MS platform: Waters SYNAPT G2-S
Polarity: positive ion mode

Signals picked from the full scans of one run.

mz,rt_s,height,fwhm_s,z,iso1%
304.079,675,5.1e2,8,-,-
621.276,675,4.1e2,8,-,-
604.265,675,4.0e2,3,-,-
630.274,675,6.5e2,2,-,-
346.304,675,5.6e2,19,-,-
361.137,675,4.7e2,3,-,-
415.164,675,4.5e2,4,-,-
550.245,676,8.0e2,8,-,-
390.161,676,8.2e2,17,-,-
422.189,676,5.8e2,2,-,-
577.250,676,4.8e2,7,-,-
453.182,676,4.8e2,11,-,-
326.371,676,4.6e2,1,-,-
751.214,676,8.1e2,2,-,-
356.110,676,5.3e2,17,-,-
612.174,676,4.5e2,8,-,-
517.160,676,6.0e2,12,-,-
767.392,676,5.7e2,16,-,-
486.184,676,5.2e2,7,-,-
577.241,676,5.1e2,10,-,-
206.990,677,5.4e2,2,-,-
397.136,677,4.7e2,15,-,-
471.173,677,4.3e2,7,-,-
643.260,677,4.7e2,7,-,-
685.199,677,7.2e2,3,-,-
674.304,677,6.9e2,2,-,-
980.263,678,6.2e2,7,-,-
611.172,678,4.8e2,9,-,-
588.198,678,4.4e2,13,-,-
378.157,678,5.1e2,1,-,-
462.201,678,4.7e2,3,-,-
576.265,678,4.4e2,20,-,-
187.141,678,4.0e2,7,-,-
686.196,678,5.3e2,4,-,-
493.223,678,6.2e2,17,-,-
329.100,678,7.8e2,2,-,-
375.092,678,6.8e2,6,-,-
359.117,678,6.6e2,7,-,-
564.261,678,4.8e2,8,-,-
341.176,678,4.4e2,15,-,-
503.205,678,4.0e2,3,-,-
446.128,679,8.0e2,11,-,-
501.190,679,7.7e2,11,-,-
630.267,679,7.1e2,10,-,-
416.148,679,5.5e2,5,-,-
586.245,679,5.1e2,5,-,-
409.181,679,4.4e2,6,-,-
556.229,679,4.1e2,7,-,-
674.308,679,4.8e2,5,-,-
276.088,679,4.1e2,6,-,-
444.177,679,4.0e2,6,-,-
462.182,682,5.7e2,6,-,-
280.092,682,4.9e2,12,-,-
324.147,682,6.5e2,7,-,-
630.272,682,6.3e2,1,-,-
285.329,682,3.9e2,18,-,-
550.242,682,6.2e2,4,-,-
489.184,682,5.4e2,1,-,-
362.363,683,7.3e2,18,-,-
517.168,683,7.5e2,1,-,-
572.230,683,5.7e2,5,-,-
275.089,683,6.0e2,3,-,-
603.264,683,4.8e2,2,-,-
328.352,683,3.9e2,2,-,-
610.171,684,6.7e2,8,-,-
981.260,684,5.1e2,5,-,-
467.227,684,4.1e2,9,-,-
397.139,684,4.2e2,1,-,-
307.122,684,5.7e2,2,-,-
364.136,684,5.3e2,9,-,-
432.167,684,4.9e2,2,-,-
183.082,684,4.1e2,3,-,-
199.106,684,7.2e2,1,-,-
326.372,684,5.4e2,4,-,-
324.141,684,5.4e2,4,-,-
241.268,684,5.0e2,10,-,-
399.351,684,4.7e2,2,-,-
907.256,685,4.3e2,2,-,-
270.140,685,4.2e2,3,-,-
906.236,686,7.2e2,4,-,-
258.275,686,5.8e2,6,-,-
186.055,687,7.5e2,9,-,-
617.039,687,7.4e2,5,-,-
307.126,687,6.2e2,1,-,-
982.260,687,4.9e2,2,-,-
752.223,687,4.6e2,3,-,-
461.204,687,4.2e2,2,-,-
352.209,687,4.0e2,30,-,-
59.060,687,8.2e2,8,-,-
234.094,687,4.3e2,3,-,-
422.187,687,5.7e2,8,-,-
761.207,688,6.1e2,4,-,-
187.141,688,4.1e2,6,-,-
261.122,688,5.5e2,3,-,-
296.291,688,4.1e2,5,-,-
835.222,689,5.9e2,8,-,-
610.174,689,5.7e2,18,-,-
459.471,689,6.7e2,5,-,-
532.238,689,4.4e2,4,-,-
286.305,689,4.0e2,6,-,-
230.244,690,4.7e2,7,-,-
537.261,691,4.6e2,10,-,-
236.088,691,4.1e2,5,-,-
981.254,691,3.9e2,4,-,-
909.242,691,4.1e2,6,1,46
761.216,691,4.4e2,1,-,-
329.102,691,6.8e2,4,-,-
446.129,692,7.2e2,3,1,30
550.240,692,6.1e2,3,-,-
559.238,692,5.1e2,2,1,42
486.180,692,4.3e2,3,-,-
270.141,692,4.1e2,6,-,-
501.190,692,7.1e2,14,-,-
351.147,692,5.9e2,2,-,-
375.090,692,4.2e2,1,-,-
356.111,692,5.8e2,2,-,-
768.102,692,4.0e2,3,-,-
505.226,692,5.1e2,2,-,-
303.087,692,4.1e2,1,-,-
489.203,692,4.0e2,1,-,-
461.195,692,7.4e2,4,-,-
258.276,692,4.5e2,4,-,-
378.159,692,4.3e2,7,-,-
489.183,692,4.2e2,2,-,-
630.270,693,6.0e2,5,-,-
515.207,693,5.7e2,1,-,-
588.198,693,5.5e2,8,1,40
329.098,693,4.9e2,2,-,-
286.305,693,4.4e2,7,-,-
346.124,693,6.7e2,1,-,-
980.261,693,5.5e2,6,1,93
485.201,693,5.1e2,6,-,-
449.196,693,4.6e2,5,-,-
723.352,693,4.0e2,3,-,-
834.233,694,7.9e2,3,-,-
326.373,694,5.6e2,13,-,-
241.268,694,4.9e2,5,-,-
375.089,694,4.4e2,5,-,-
981.256,694,5.1e2,5,-,-
603.268,696,7.2e2,5,-,-
577.243,696,6.6e2,15,-,-
550.241,696,6.5e2,3,1,53
433.158,696,5.5e2,7,-,-
227.108,696,4.0e2,2,-,-
400.132,696,4.8e2,4,-,-
351.150,696,4.4e2,4,-,-
400.137,696,5.6e2,10,-,-
523.234,696,4.1e2,5,-,-
610.174,697,5.0e2,7,-,-
577.248,697,6.4e2,6,1,60
719.315,697,4.2e2,12,-,-
611.173,697,4.0e2,6,-,-
156.959,697,7.0e2,11,-,-
533.238,697,4.4e2,1,-,-
557.226,697,4.0e2,7,-,-
307.123,697,6.2e2,6,-,-
515.206,697,5.5e2,3,-,-
836.226,697,4.2e2,10,-,-
674.307,698,7.3e2,3,1,50
462.202,698,4.0e2,10,-,-
603.265,698,7.1e2,4,-,-
524.218,698,5.6e2,12,-,-
434.189,698,4.1e2,7,-,-
435.171,698,6.7e2,6,-,-
374.335,698,5.0e2,8,-,-
489.185,698,4.2e2,5,-,-
240.227,699,5.4e2,2,-,-
295.124,699,5.0e2,2,-,-
417.157,699,4.2e2,4,-,-
324.148,699,6.3e2,10,-,-
835.223,699,5.6e2,8,-,-
390.158,699,6.1e2,3,-,-
516.234,699,4.4e2,11,-,-
397.136,699,4.1e2,4,-,-
417.169,700,4.0e2,5,-,-
524.223,701,5.3e2,2,-,-
772.340,701,4.3e2,7,-,-
551.252,701,6.2e2,5,-,-
280.113,701,5.7e2,12,-,-
275.090,701,4.1e2,10,-,-
462.183,701,7.2e2,2,-,-
533.233,701,7.1e2,4,-,-
557.219,701,6.2e2,4,-,-
643.263,702,5.7e2,7,-,-
588.198,702,5.2e2,2,-,-
378.160,702,4.3e2,8,-,-
746.342,702,4.0e2,5,-,-
368.175,702,4.0e2,5,-,-
506.207,702,7.0e2,5,-,-
400.133,702,5.5e2,5,-,-
505.227,702,5.5e2,5,-,-
304.158,702,4.3e2,5,-,-
635.297,702,3.9e2,1,-,-
444.172,702,7.4e2,18,-,-
610.171,702,6.4e2,2,-,-
556.233,702,6.1e2,7,-,-
351.150,702,5.1e2,5,-,-
493.226,702,4.6e2,5,-,-
659.234,702,4.3e2,11,-,-
152.068,702,5.3e2,4,-,-
